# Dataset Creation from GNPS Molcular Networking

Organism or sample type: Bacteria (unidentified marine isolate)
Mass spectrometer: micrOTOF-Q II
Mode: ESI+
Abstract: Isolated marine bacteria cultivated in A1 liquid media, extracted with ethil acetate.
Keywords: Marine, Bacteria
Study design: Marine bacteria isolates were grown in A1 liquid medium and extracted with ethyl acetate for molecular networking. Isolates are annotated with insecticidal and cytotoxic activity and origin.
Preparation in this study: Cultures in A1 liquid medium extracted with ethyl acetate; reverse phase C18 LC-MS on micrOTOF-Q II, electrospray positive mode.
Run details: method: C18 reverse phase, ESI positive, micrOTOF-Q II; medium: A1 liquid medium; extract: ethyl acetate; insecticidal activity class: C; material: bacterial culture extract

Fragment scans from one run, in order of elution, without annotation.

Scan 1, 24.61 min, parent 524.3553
522.435 32
522.331 40
484.308 22
481.333 47
394.241 24
391.198 24
363.225 28
353.299 52
341.169 22
339.296 24
327.249 27
291.227 100
283.203 22
156.088 24
129.061 22
111.048 22
109.099 32
93.065 34

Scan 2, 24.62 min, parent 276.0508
276.048 100
273.263 2
263.030 2
262.024 5
261.028 10
260.921 1
232.744 1
228.037 4
177.082 2
159.036 5
122.013 3
116.057 6
115.051 44
111.110 1

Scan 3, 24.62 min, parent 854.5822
854.575 57
798.433 27
579.539 33
537.315 28
524.465 67
523.459 85
483.154 28
465.280 44
440.181 33
405.999 32
386.128 27
379.286 38
369.135 28
329.108 31
273.070 30
117.086 36
113.067 40
109.052 100

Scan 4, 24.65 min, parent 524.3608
522.345 46
481.165 17
457.520 19
450.057 18
416.265 22
382.325 18
366.259 22
323.261 19
320.136 19
309.199 37
291.229 75
287.193 28
121.065 100
119.083 35
118.077 18
103.056 28
96.040 18
89.062 20

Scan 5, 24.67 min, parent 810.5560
810.564 100
794.545 11
793.544 17
630.282 11
602.485 10
542.179 11
515.317 12
486.267 11
469.245 10
449.367 10
352.164 10
351.181 11
320.162 9
303.188 13
149.122 11
121.063 9
113.103 13
96.089 10

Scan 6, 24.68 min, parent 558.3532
558.348 87
556.487 25
556.316 14
556.123 12
539.444 24
538.496 11
525.333 12
501.296 16
499.282 60
479.294 12
441.322 39
424.322 14
420.107 16
303.185 100
301.174 13
275.076 12
135.076 12
104.102 29

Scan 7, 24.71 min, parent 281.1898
270.093 78
265.191 71
149.016 29
114.956 100
109.099 78
109.034 37

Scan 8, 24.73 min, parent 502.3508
487.210 26
484.403 20
473.301 18
469.298 19
431.773 17
368.153 18
353.207 20
333.241 25
317.248 18
303.190 21
295.181 27
292.234 41
291.229 100
133.085 34
128.986 26
121.063 24
105.064 25
91.048 22

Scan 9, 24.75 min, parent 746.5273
746.525 100
744.542 7
731.510 4
730.780 1
730.512 7
729.497 20
728.494 2
728.165 1
623.323 1
403.301 2
360.282 1
359.276 5
353.229 3
320.825 1
309.178 3
227.197 4
177.115 2
133.094 2

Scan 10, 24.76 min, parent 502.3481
500.317 13
500.222 16
482.294 17
473.276 17
454.215 13
451.237 13
367.215 22
353.209 16
292.229 21
291.224 100
289.214 20
273.224 12
268.146 14
133.083 17
121.064 62
119.091 27
105.073 22
103.051 25

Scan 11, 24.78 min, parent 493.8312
491.154 34
479.391 52
459.375 33
444.085 51
414.987 32
382.206 31
367.288 34
357.209 47
322.293 32
317.210 47
311.082 36
309.091 31
307.269 42
302.106 33
281.215 68
200.982 32
130.040 100
105.068 32

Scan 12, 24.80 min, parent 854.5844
838.603 77
785.208 43
648.445 43
630.275 61
625.226 42
581.258 44
524.469 70
468.327 61
457.230 59
456.285 41
389.211 55
382.232 52
371.112 53
323.085 65
292.254 54
291.234 42
135.078 46
133.091 100

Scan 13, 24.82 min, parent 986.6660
986.660 100
970.642 26
969.611 12
705.399 12
705.114 8
699.332 7
648.208 8
629.301 9
602.358 6
489.273 7
411.361 6
309.133 7
307.189 8
292.248 9
290.140 8
289.037 6
133.075 6
115.073 8

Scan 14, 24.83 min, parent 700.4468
686.473 7
685.475 12
503.360 3
485.344 4
431.324 6
430.323 32
429.321 100
412.308 8
411.312 25
360.315 5
359.311 17
342.303 2
341.304 11
127.036 3
109.100 6
109.030 3
97.025 2
95.084 3

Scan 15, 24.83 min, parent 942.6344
926.588 76
734.200 53
706.382 56
603.256 55
597.236 53
585.327 90
578.131 50
529.233 55
508.201 58
495.131 53
361.215 55
353.296 50
320.202 55
318.362 55
293.260 100
278.145 81
247.213 58
97.054 76

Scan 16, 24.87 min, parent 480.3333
478.248 14
469.037 12
353.214 18
341.294 12
335.257 19
301.204 11
301.138 18
292.232 33
291.229 100
133.085 29
131.065 14
121.062 79
117.072 11
107.081 13
103.055 18
93.069 16
91.052 27
89.060 15

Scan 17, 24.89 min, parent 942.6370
928.599 90
927.606 77
926.621 90
698.240 61
641.480 65
523.271 61
522.265 59
462.099 59
449.325 59
442.260 70
399.175 61
389.212 85
385.204 88
368.114 65
360.242 100
323.186 58
319.253 70
133.099 81

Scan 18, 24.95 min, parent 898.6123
883.583 100
688.205 24
623.261 38
493.113 23
451.315 21
406.064 31
403.309 22
371.168 25
346.844 22
309.188 24
297.168 27
291.231 41
283.169 24
280.998 21
239.074 21
133.089 22
121.061 41
58.047 23

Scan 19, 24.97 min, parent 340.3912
340.392 100
302.134 1
301.140 14

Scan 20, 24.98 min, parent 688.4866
688.488 100
686.496 3
673.487 6
672.477 8
671.463 23
571.424 3
503.312 3
413.258 4
409.230 2
393.318 4
385.194 3
383.210 3
309.188 4
301.137 6
287.247 3
279.141 4
270.035 3
103.035 15

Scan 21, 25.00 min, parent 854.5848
854.587 73
850.336 9
840.878 10
840.570 10
839.561 19
838.557 100
837.572 13
712.406 11
579.546 11
523.474 14
415.261 11
335.254 9
309.178 9
292.234 17
291.226 20
133.093 14
121.059 12
93.060 9

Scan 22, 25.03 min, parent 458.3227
456.439 43
456.271 17
429.229 22
421.245 20
397.261 19
385.222 25
335.257 36
323.243 23
315.182 31
300.721 18
291.232 100
261.215 24
133.087 33
121.067 48
107.068 16
105.071 22
103.049 27
93.067 24

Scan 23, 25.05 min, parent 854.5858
854.578 68
840.567 9
839.568 32
838.555 100
837.553 12
485.302 9
441.265 6
365.275 6
336.244 6
327.199 6
302.149 6
301.135 9
292.236 18
291.229 29
133.084 22
121.069 11
107.081 6
91.056 6

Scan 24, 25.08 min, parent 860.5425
729.451 58
727.472 100
698.642 57
682.579 55
638.209 53
537.489 75
523.280 66
515.334 65
506.852 58
440.234 86
407.298 55
405.241 68
403.222 55
377.284 79
331.070 97
302.185 56
292.237 68
118.067 56

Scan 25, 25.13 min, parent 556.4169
556.411 100
540.411 26
539.393 90
386.211 9
385.205 57
371.227 18
367.231 7
339.200 24
327.191 7
302.144 8
301.146 25
287.260 40
280.218 13
279.147 17
133.085 9
117.092 7
104.042 7
103.039 78

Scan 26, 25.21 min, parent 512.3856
510.413 9
510.239 10
497.395 9
496.379 36
495.375 100
451.349 9
437.351 10
342.177 12
341.177 37
339.283 21
328.208 12
327.196 59
301.141 21
295.175 46
288.255 8
287.268 15
133.084 12
103.042 66

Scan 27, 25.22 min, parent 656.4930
656.498 100
654.407 10
641.458 6
640.468 8
639.468 19
560.475 4
425.307 5
423.333 5
407.296 9
367.267 5
349.250 4
343.138 5
331.251 8
309.221 6
301.130 6
291.221 4
115.076 9
97.063 6

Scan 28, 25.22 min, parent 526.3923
526.397 35
511.355 15
510.369 26
509.367 100
507.299 10
359.279 17
355.307 12
354.314 24
353.306 69
343.124 6
340.281 7
339.291 7
327.201 13
271.223 12
227.195 28
133.079 6
109.104 7
95.080 7

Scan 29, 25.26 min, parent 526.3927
526.386 29
524.344 6
511.373 5
510.376 27
509.364 100
400.145 7
359.274 20
354.304 19
353.308 82
339.297 5
327.199 7
271.228 12
267.106 6
228.197 12
227.199 26
133.087 9
130.036 10
95.080 17

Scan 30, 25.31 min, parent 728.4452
577.357 3
537.485 3
532.356 2
531.345 4
417.314 4
416.308 23
415.305 100
398.297 5
397.293 19
109.098 4
109.031 4
97.025 2
95.082 2

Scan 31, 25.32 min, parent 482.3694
480.181 17
466.352 26
465.339 100
423.324 15
366.005 15
343.135 27
307.221 14
301.157 17
291.235 14
283.166 21
259.200 17
227.191 53
130.066 16
129.078 14
121.058 24
109.107 14
104.046 15
95.082 30

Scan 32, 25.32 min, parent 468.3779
466.277 6
453.392 5
452.364 12
451.361 100
451.155 5
449.227 4
439.313 4
438.402 5
424.373 9
409.327 4
407.347 8
405.321 4
353.313 4
323.248 6
301.283 6
284.182 13
283.177 51
103.046 5

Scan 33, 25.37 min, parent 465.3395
463.310 60
451.374 100
449.328 22
433.226 14
412.331 18
404.172 17
389.742 14
381.245 14
380.377 14
363.331 14
323.244 14
283.185 24
272.258 12
271.154 14
144.007 13
133.092 19
131.082 13
93.065 15

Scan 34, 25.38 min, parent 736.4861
736.490 100
734.402 68
733.412 45
720.467 17
719.475 11
695.421 7
571.340 12
551.502 28
465.275 7
449.325 9
445.300 6
441.317 12
396.081 10
338.713 8
301.139 6
285.243 6
278.213 9
147.085 8

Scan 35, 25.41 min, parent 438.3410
436.333 16
422.315 27
421.312 94
381.128 28
324.079 52
315.251 20
301.130 43
276.192 26
271.216 19
227.197 96
133.110 19
127.114 16
125.095 18
115.071 17
110.095 16
109.101 77
96.081 18
95.080 100

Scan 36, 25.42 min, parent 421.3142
419.441 18
419.271 98
407.339 100
406.321 15
385.280 26
373.211 16
366.298 33
352.302 14
343.124 15
326.941 15
296.235 34
295.231 23
280.227 24
211.931 14
141.104 14
105.064 29
98.046 17
92.035 16

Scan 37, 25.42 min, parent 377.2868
375.242 100
375.114 94
363.313 74
332.094 19
331.078 21
327.218 28
302.176 27
301.286 19
301.052 21
287.246 26
274.029 19
269.221 25
266.049 27
201.027 26
198.138 21
166.072 22
150.083 27
107.090 30

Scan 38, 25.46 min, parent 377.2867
375.279 67
375.117 100
374.199 22
363.311 47
361.298 20
360.294 22
360.173 23
327.238 20
309.296 19
303.280 24
300.034 23
285.098 18
264.181 17
227.198 31
158.965 19
121.118 20
112.102 24
111.113 18

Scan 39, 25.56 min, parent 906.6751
821.381 34
723.440 36
683.425 36
635.357 32
611.193 35
531.366 41
530.357 44
529.332 68
509.317 65
505.186 37
440.129 39
423.304 100
408.306 31
392.274 34
384.168 32
343.131 46
293.235 43
119.079 39

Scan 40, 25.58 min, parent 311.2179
311.218 100
309.684 2
309.177 5
298.313 1
298.121 2
293.110 1
292.239 2
280.054 3
275.235 3
269.131 1
265.065 2
170.112 1
135.108 1
120.089 3
117.062 5
106.072 3
97.061 1
91.098 1

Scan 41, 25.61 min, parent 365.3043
363.118 11
350.290 9
349.284 100
331.289 10
331.117 11
329.221 11
309.100 10
296.334 10
296.226 9
295.227 12
294.243 10
278.209 11
277.204 21
273.174 10
107.052 15
105.070 12
93.080 11
91.050 10

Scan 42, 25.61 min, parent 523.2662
523.266 100
521.304 21
489.321 3
486.319 3
423.285 4
415.312 5
397.292 11
354.307 7
353.301 42
346.301 4
345.301 14
328.292 12
327.287 69
300.239 2
288.094 6
271.268 3
123.112 2
105.066 3

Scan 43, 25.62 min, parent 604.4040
604.403 100
587.381 36
569.339 23
509.334 32
461.368 14
461.234 71
449.297 26
411.333 17
407.293 15
389.280 20
359.313 13
342.310 13
341.308 16
291.230 16
131.066 14
107.093 14
105.075 13
103.042 29

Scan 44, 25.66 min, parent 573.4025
571.369 58
570.311 51
538.349 50
489.382 58
439.283 52
423.308 74
411.368 69
411.119 52
357.166 53
301.261 88
301.139 83
291.282 100
149.022 52
147.081 59
133.082 96
123.106 65
121.068 64
117.096 57

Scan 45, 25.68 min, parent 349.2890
347.201 25
333.250 34
309.187 32
308.084 23
300.273 43
289.036 26
281.244 68
281.139 27
277.975 14
271.104 13
264.959 19
263.232 50
250.090 53
122.055 62
109.099 100
105.085 33
91.050 22
74.107 12

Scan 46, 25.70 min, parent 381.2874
381.289 54
379.163 3
366.331 4
364.315 6
363.303 29
341.247 3
340.248 14
339.241 100
298.202 6
297.678 3
297.193 54
295.241 5
289.255 4
277.218 8
213.101 4
133.088 4
111.078 3
94.062 39

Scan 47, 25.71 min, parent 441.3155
439.416 21
439.276 100
425.414 17
423.310 44
408.316 17
394.259 18
393.275 28
379.195 19
339.242 17
338.081 17
324.082 66
301.144 50
294.156 18
291.238 17
279.224 17
270.040 16
264.232 17
159.121 20

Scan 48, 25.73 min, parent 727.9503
725.502 43
724.503 21
709.368 8
667.407 13
634.443 17
633.454 55
629.497 11
628.496 16
539.487 16
538.489 21
537.485 100
423.294 10
416.266 8
329.194 13
301.136 8
133.071 8
106.079 14
105.071 36

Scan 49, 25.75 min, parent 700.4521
698.417 2
645.382 2
609.354 3
509.447 3
489.298 2
429.279 3
424.300 5
423.305 9
361.316 5
360.318 26
359.314 100
343.128 2
342.306 19
341.307 59
337.229 2
285.271 3
163.073 4
109.108 2

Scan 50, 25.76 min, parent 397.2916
395.289 42
381.305 33
362.329 29
358.048 31
352.362 50
352.004 30
339.161 27
325.279 35
319.297 35
299.163 38
293.088 31
271.141 53
270.274 28
259.211 33
149.133 38
130.065 31
109.120 26
98.092 100

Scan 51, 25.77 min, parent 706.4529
688.372 12
687.400 10
669.355 11
645.378 18
628.500 47
611.465 14
609.357 14
592.850 11
569.264 16
549.321 22
543.349 14
537.492 13
489.304 18
429.277 43
397.235 10
369.242 18
106.074 14
105.069 100

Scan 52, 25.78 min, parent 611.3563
611.353 100
608.418 3
597.433 3
595.438 3
558.277 2
522.434 3
474.275 3
436.274 2
380.864 2
343.215 4
332.212 2
331.216 2
311.120 3
121.058 3
111.114 2
110.055 3
109.114 3
105.027 4

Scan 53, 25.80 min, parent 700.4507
423.309 5
361.328 2
360.318 19
359.314 100
342.309 11
341.303 51
325.113 4
109.099 3
95.082 4

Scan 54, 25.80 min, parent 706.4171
704.482 11
703.535 11
688.413 11
687.365 23
670.356 14
669.386 15
629.472 14
628.508 50
609.346 14
593.326 11
567.331 10
489.296 18
430.284 11
429.278 36
423.300 22
369.240 21
366.204 10
105.067 100

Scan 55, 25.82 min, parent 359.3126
357.223 53
347.162 38
343.252 32
342.315 34
341.050 100
338.311 30
326.375 30
320.988 33
316.142 32
279.217 29
265.149 32
120.071 29
109.056 31
108.050 72
107.063 90
105.068 60
96.075 30
95.083 29

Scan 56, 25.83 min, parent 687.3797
685.453 16
684.442 14
605.393 16
591.415 16
590.431 41
589.425 100
571.409 39
569.263 13
551.358 14
428.102 12
426.294 12
415.277 13
384.152 16
353.225 13
327.266 11
316.177 16
310.187 14
105.063 21

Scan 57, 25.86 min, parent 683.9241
682.382 5
681.493 14
665.415 4
590.433 19
589.426 46
571.334 4
545.353 4
538.302 4
505.338 4
487.312 4
415.294 5
343.140 4
329.187 5
309.223 3
292.222 4
133.080 5
106.074 11
105.067 100

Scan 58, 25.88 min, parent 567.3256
567.332 100
565.549 4
565.483 4
565.329 12
564.411 8
552.407 6
538.240 4
521.049 4
489.268 4
409.058 4
371.228 8
323.237 5
321.243 3
295.124 4
291.198 9
280.227 4
270.048 7
137.038 5

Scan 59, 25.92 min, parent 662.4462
662.444 17
652.412 5
585.479 15
584.472 44
568.457 9
567.433 28
536.164 5
524.267 6
477.291 5
423.304 6
371.221 5
359.199 5
353.212 5
318.180 5
309.193 7
261.189 5
133.092 8
105.069 100

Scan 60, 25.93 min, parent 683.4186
683.426 79
681.469 22
680.474 22
664.444 12
663.466 13
605.374 6
590.437 10
589.428 100
487.328 15
429.111 6
415.298 6
390.212 6
329.193 6
274.174 6
270.021 10
133.078 7
106.075 8
105.069 75

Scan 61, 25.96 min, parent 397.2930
395.311 71
379.371 41
379.244 29
378.286 33
346.267 31
340.068 27
317.257 37
291.213 61
272.196 28
271.155 100
269.181 39
269.021 34
120.053 35
117.064 47
109.098 31
104.053 42
100.113 49
98.088 37

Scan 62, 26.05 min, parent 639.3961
639.401 16
636.454 3
620.438 3
619.430 4
478.283 2
477.278 2
431.236 2
373.220 4
331.224 7
329.191 5
133.087 3
106.070 10
105.069 100
95.080 2

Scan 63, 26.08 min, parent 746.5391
746.541 100
744.568 5
730.534 8
729.525 7
649.451 3
577.533 6
562.310 4
561.312 18
530.345 3
423.303 3
390.272 3
375.245 4
371.296 4
370.302 6
361.253 5
341.231 4
133.079 4
103.037 10

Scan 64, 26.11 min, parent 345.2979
343.139 62
330.197 41
329.230 38
328.284 100
327.287 94
305.141 37
302.153 39
295.084 55
286.072 34
280.236 38
279.228 39
278.209 40
273.155 41
264.126 35
135.140 32
133.086 34
108.046 38
107.063 44

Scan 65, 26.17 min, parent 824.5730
824.566 100
808.551 15
807.536 19
692.364 24
691.363 67
622.332 9
573.321 9
529.352 23
481.155 8
468.682 9
463.217 8
424.296 14
418.235 8
400.149 9
354.277 12
282.807 8
265.146 8
262.224 20

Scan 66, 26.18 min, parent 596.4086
594.466 7
594.333 6
547.329 5
486.279 4
477.278 8
417.245 5
415.268 5
384.250 4
373.214 8
331.209 4
330.185 5
329.183 8
133.084 5
123.110 5
111.125 4
109.097 6
106.072 8
105.068 100

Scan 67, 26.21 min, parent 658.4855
658.483 100
656.522 4
643.422 14
642.487 9
641.477 27
523.273 4
482.379 4
474.263 15
473.259 76
459.283 7
427.244 6
362.258 3
361.254 9
343.134 4
325.265 5
307.257 6
105.073 6
103.032 18

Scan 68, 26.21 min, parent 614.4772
614.471 46
612.506 7
598.456 15
597.462 36
596.395 5
595.435 5
463.264 7
430.246 4
429.227 25
415.249 15
359.186 4
329.193 8
327.194 11
315.283 8
265.153 5
106.073 8
105.070 100
103.043 6

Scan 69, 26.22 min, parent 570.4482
570.446 100
568.334 14
567.461 17
554.416 37
553.434 100
446.304 12
387.197 12
385.199 35
371.226 40
363.178 13
361.239 54
339.292 22
328.196 12
315.277 21
315.166 13
301.131 19
279.191 12
271.244 16

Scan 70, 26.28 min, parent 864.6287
703.132 77
529.181 70
510.215 72
506.048 91
467.282 70
445.228 79
430.945 74
424.311 85
423.283 70
396.199 89
360.208 79
358.217 68
328.286 91
311.123 100
291.208 72
278.157 66
270.027 68
262.197 92

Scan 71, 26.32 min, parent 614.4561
614.462 79
612.491 7
599.396 9
598.460 14
597.459 41
564.368 5
430.232 23
429.235 76
415.256 6
411.220 6
383.221 15
361.250 26
353.218 5
327.191 7
325.266 7
106.068 7
105.067 100
103.038 27

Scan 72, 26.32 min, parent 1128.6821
1128.683 100
719.426 2
478.273 4
477.275 3
374.200 3
373.217 5
354.198 1
331.191 1
330.188 8
329.190 29
327.169 8
269.150 2
251.129 1
133.085 6
131.083 4
106.069 2
105.069 49
103.050 2

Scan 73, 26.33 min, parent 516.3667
514.308 8
441.329 7
440.326 29
439.321 100
422.313 7
421.310 21
395.317 17
394.307 9
393.315 21
383.204 9
353.206 7
330.139 7
321.232 9
297.187 7
288.089 9
283.155 9
101.059 24
91.050 13

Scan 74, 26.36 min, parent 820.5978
820.597 100
807.529 17
805.587 6
804.567 13
803.572 14
797.805 6
521.001 5
443.158 6
440.212 5
423.304 20
384.109 5
322.172 5
284.132 5
268.127 5
207.226 6
133.081 6
125.089 6
104.077 6
